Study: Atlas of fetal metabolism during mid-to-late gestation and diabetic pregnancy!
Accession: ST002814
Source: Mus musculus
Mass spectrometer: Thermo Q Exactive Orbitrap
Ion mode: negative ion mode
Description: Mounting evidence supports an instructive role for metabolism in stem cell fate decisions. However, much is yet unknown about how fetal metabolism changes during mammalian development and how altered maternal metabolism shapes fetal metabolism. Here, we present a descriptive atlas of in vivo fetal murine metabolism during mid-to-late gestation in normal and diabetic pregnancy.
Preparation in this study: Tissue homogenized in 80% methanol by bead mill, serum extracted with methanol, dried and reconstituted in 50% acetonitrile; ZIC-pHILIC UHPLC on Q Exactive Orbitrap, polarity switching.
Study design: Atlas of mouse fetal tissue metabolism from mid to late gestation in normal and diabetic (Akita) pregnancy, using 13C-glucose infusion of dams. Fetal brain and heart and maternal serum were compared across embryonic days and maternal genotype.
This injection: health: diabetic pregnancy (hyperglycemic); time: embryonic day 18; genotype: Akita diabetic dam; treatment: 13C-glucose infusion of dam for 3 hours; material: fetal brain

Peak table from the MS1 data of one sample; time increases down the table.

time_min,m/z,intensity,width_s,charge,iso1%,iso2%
0.89,100.9842,3.4e5,50,-,-,-
1.34,569.2631,3.0e5,12,-,-,-
1.39,834.5275,7.7e5,15,1,47,-
1.39,971.5704,6.3e5,12,1,64,-
1.39,885.5468,4.2e5,18,1,47,-
1.45,653.2996,6.2e5,24,1,35,-
1.45,485.3182,6.2e5,27,-,-,-
1.45,485.3968,5.8e5,21,1,29,-
1.45,485.1588,3.4e5,15,1,31,-
1.45,469.2480,3.2e5,21,-,-,-
1.45,746.5116,2.7e5,18,-,-,-
1.49,485.2810,1.2e8,24,1,33,6
1.49,325.1833,4.6e6,24,1,18,4
1.49,311.1679,4.2e6,18,1,19,6
1.49,820.5691,1.8e6,30,1,54,16
1.49,339.1988,1.1e6,24,1,24,-
1.49,818.5536,1.0e6,27,1,48,-
1.49,790.5218,9.8e5,24,1,47,-
1.49,842.5533,8.5e5,24,1,43,25
1.49,485.5642,7.0e5,30,1,31,-
1.49,866.5530,5.2e5,21,1,63,-
1.49,697.2899,4.9e5,18,1,30,-
1.49,470.2557,4.4e5,24,1,36,-
1.49,868.5677,4.2e5,24,1,45,-
1.49,762.5067,3.4e5,18,1,51,-
1.49,484.9892,3.4e5,30,-,-,-
1.49,485.0083,3.1e5,21,-,-,-
1.49,840.5370,3.0e5,21,1,41,-
1.49,121.3210,2.8e5,24,-,-,-
1.54,255.2323,5.4e7,21,1,17,1
1.54,547.2814,3.8e7,24,1,34,6
1.54,283.2635,2.6e7,21,1,20,2
1.54,792.5379,3.1e6,30,1,47,26
1.54,281.2484,1.8e6,18,1,20,-
1.54,303.2322,1.8e6,21,1,25,-
1.54,327.2319,1.6e6,18,1,23,10
1.54,447.1333,9.7e5,18,1,23,-
1.54,297.1521,8.6e5,21,1,17,-
1.54,764.5061,7.6e5,30,1,40,-
1.54,766.5206,7.1e5,27,1,49,17
1.54,485.2524,6.0e5,27,-,-,-
1.54,484.9991,5.6e5,30,1,33,-
1.54,253.2167,4.7e5,18,1,15,75
1.54,265.1474,4.4e5,18,-,-,-
1.54,241.2165,4.4e5,21,-,-,-
1.54,431.1379,3.5e5,24,-,-,-
1.54,269.2482,3.2e5,21,-,-,-
1.54,297.2428,3.1e5,21,-,-,-
1.54,846.5848,2.6e5,27,1,47,-
1.54,279.2325,2.6e5,15,-,-,-
1.54,186.1123,2.5e5,33,-,-,-
1.59,280.2639,1.3e8,27,1,19,2
1.59,227.2008,8.4e7,18,1,14,1
1.59,282.2794,6.0e6,27,1,18,-
1.59,449.1489,2.6e6,18,1,23,4
1.59,342.2639,1.9e6,24,1,21,-
1.59,199.1692,1.1e6,18,1,10,-
1.59,324.2534,8.7e5,24,1,18,-
1.59,308.2952,6.3e5,24,1,21,-
1.59,213.1849,4.1e5,15,-,-,-
1.59,255.1266,3.4e5,15,-,-,-
1.59,485.1739,3.0e5,15,-,-,-
1.59,269.2117,2.7e5,24,-,-,-
1.59,70.0660,2.7e5,27,-,-,-
1.64,278.2483,1.6e7,24,1,19,6
1.64,254.2483,8.6e6,24,1,19,2
1.64,171.1377,4.3e6,15,1,9,-
1.64,205.1587,2.7e6,21,1,14,-
1.64,385.1775,1.7e6,21,1,25,7
1.64,292.2276,9.7e5,24,1,20,-
1.64,280.3879,8.3e5,33,1,19,-
1.64,355.1671,6.9e5,21,1,20,10
1.64,280.2768,6.0e5,24,-,-,-
1.64,296.2586,5.2e5,24,1,21,-
1.64,227.2926,4.9e5,18,-,-,-
1.64,185.1535,4.9e5,15,-,-,-
1.64,255.3403,3.6e5,27,-,-,-
1.64,227.1621,3.4e5,30,-,-,-
1.64,280.2845,3.2e5,21,-,-,-
1.64,524.2765,3.0e5,21,-,-,-
1.64,340.2481,2.7e5,21,-,-,-
1.69,157.1220,5.9e6,15,1,9,-
1.69,314.2694,2.3e6,18,1,18,-
1.69,226.2166,5.2e5,18,-,-,-
1.69,308.2225,3.8e5,18,1,22,-
1.69,294.2428,3.1e5,24,-,-,-
1.69,480.3087,3.1e5,27,1,24,-
1.74,312.2537,1.9e6,21,1,21,-
1.74,310.2381,8.9e5,24,1,19,-
1.74,584.3556,5.9e5,24,1,27,-
1.74,582.3395,4.8e5,21,1,26,-
1.74,417.1543,4.4e5,21,1,32,-
1.79,143.1063,5.6e6,15,1,7,-
1.79,556.3239,2.7e6,21,1,29,7
1.79,233.0758,2.5e6,12,2,20,-
1.79,328.2484,9.7e5,18,1,21,-
1.79,467.1588,7.3e5,12,1,18,-
1.79,280.2111,5.7e5,24,1,19,-
1.79,280.1363,4.9e5,21,1,20,-
1.79,452.2770,3.6e5,24,1,25,-
1.79,280.3837,3.5e5,27,-,-,-
1.79,326.2329,3.0e5,18,-,-,-
1.84,129.0907,3.3e6,15,1,7,-
1.84,202.0532,8.9e5,12,-,-,-
1.89,239.1757,2.3e6,12,1,14,-
1.89,227.1757,7.8e5,12,-,-,-
1.94,271.1910,3.6e5,9,-,-,-
1.94,135.0907,3.3e5,12,-,-,-
1.94,213.1598,3.0e5,9,-,-,-
1.99,115.0750,2.7e7,12,-,-,-
1.99,199.1441,2.3e7,9,1,11,-
1.99,190.1437,6.1e6,12,1,9,-
1.99,254.1156,3.3e6,12,-,-,-
1.99,129.0543,2.2e6,12,1,6,-
1.99,112.9842,2.2e6,9,-,-,-
1.99,135.0437,1.9e6,12,-,-,-
1.99,202.1074,1.9e6,9,-,-,-
1.99,181.1335,1.6e6,9,-,-,-
1.99,131.0699,1.2e6,15,-,-,-
1.99,685.4333,8.0e5,9,-,-,-
1.99,172.0967,5.3e5,9,-,-,-
1.99,159.1013,4.9e5,12,-,-,-
1.99,182.0447,4.3e5,9,-,-,-
1.99,257.1751,3.8e5,15,-,-,-
1.99,172.1330,3.2e5,9,-,-,-
2.04,185.1283,3.4e5,18,-,-,-
2.09,103.0386,6.6e5,22,1,4,-
2.09,172.9901,3.2e5,15,-,-,-
2.09,188.0916,2.6e5,31,-,-,-
2.14,190.0531,4.8e5,34,-,-,-
2.19,148.9996,2.2e6,15,1,3,-
2.19,179.0103,3.3e5,22,-,-,-
2.35,121.0281,1.1e7,35,1,7,-
2.35,134.0458,3.2e5,41,1,6,-
2.40,117.0543,7.9e5,45,1,5,-
2.45,188.9851,2.6e5,16,-,-,-
2.51,125.0342,7.6e5,32,1,7,-
2.66,194.0117,4.3e5,32,1,7,4
2.77,87.0437,2.9e5,51,1,5,-
2.99,217.0028,3.8e5,42,1,5,33
2.99,162.0217,3.6e5,38,1,10,13
3.09,204.0655,4.2e5,35,1,12,-
3.31,218.1025,7.7e6,48,1,9,1
3.31,111.0186,1.7e6,25,1,5,-
3.31,437.2127,4.2e5,29,1,21,5
3.57,130.0495,6.1e5,42,1,7,4
3.57,164.0010,3.1e5,32,1,4,24
3.62,385.1276,4.4e5,26,1,15,7
3.62,117.0178,4.0e5,104,-,-,-
3.62,134.0458,3.1e5,48,1,6,-
3.68,94.9792,1.8e6,177,-,-,-
3.68,356.0283,9.0e5,26,1,14,7
3.68,89.0230,8.4e5,19,-,-,-
3.68,190.0708,5.3e5,45,-,-,-
3.73,166.0166,9.6e6,41,1,5,5
3.83,92.0330,2.8e6,10,-,-,-
3.83,181.0494,2.2e6,29,1,9,-
3.83,112.0501,3.4e5,35,-,-,-
3.89,160.0601,7.9e5,38,1,8,-
3.89,196.0273,4.1e5,38,1,8,-
3.94,164.0703,6.4e6,22,1,9,1
3.94,89.0003,8.7e5,10,-,-,-
3.94,89.0124,7.6e5,29,1,8,-
3.94,89.0317,6.1e5,10,1,12,18
4.00,89.0229,1.2e8,13,1,0,10
4.00,90.0262,1.4e7,13,1,7,3
4.00,410.0862,1.7e6,26,1,18,9
4.05,89.0229,1.4e8,19,1,0,8
4.05,187.0406,4.8e6,25,1,23,16
4.05,190.0507,2.2e6,28,1,13,7
4.05,186.0443,1.2e6,25,-,-,-
4.05,189.0542,5.4e5,25,1,13,52
4.05,408.1399,4.8e5,25,1,23,4
4.05,92.0092,4.8e5,13,-,-,-
4.05,92.0423,3.5e5,13,-,-,-
4.10,90.0263,1.8e7,32,1,5,3
4.10,89.0449,1.8e6,16,-,-,-
4.10,89.0135,1.8e6,16,1,3,8
4.10,89.0325,1.5e6,13,1,4,61
4.10,89.0257,1.0e6,22,1,3,92
4.10,89.0270,4.4e5,31,1,6,7
4.10,92.0424,3.9e5,31,-,-,-
4.10,89.0178,3.8e5,28,-,-,-
4.10,89.0354,3.0e5,16,-,-,-
4.16,111.0185,6.1e6,38,1,5,1
4.16,103.0386,1.9e6,41,1,5,-
4.16,89.0011,1.6e6,22,1,14,9
4.16,243.0613,1.3e6,31,1,12,3
4.16,89.0203,9.6e5,15,-,-,-
4.16,245.0770,4.4e5,32,1,12,-
4.16,92.0101,4.1e5,22,-,-,-
4.21,92.0329,3.6e7,25,1,0,-
4.21,91.0297,9.9e6,22,1,2,-
4.21,166.0530,3.0e6,169,-,-,-
4.21,89.0329,1.3e6,15,1,4,71
4.21,135.0648,5.8e5,31,1,6,-
4.21,88.9995,5.7e5,12,-,-,-
4.21,433.0721,3.0e5,38,-,-,-
4.26,89.0455,1.7e6,28,1,13,8
4.26,89.0139,1.5e6,16,1,14,10
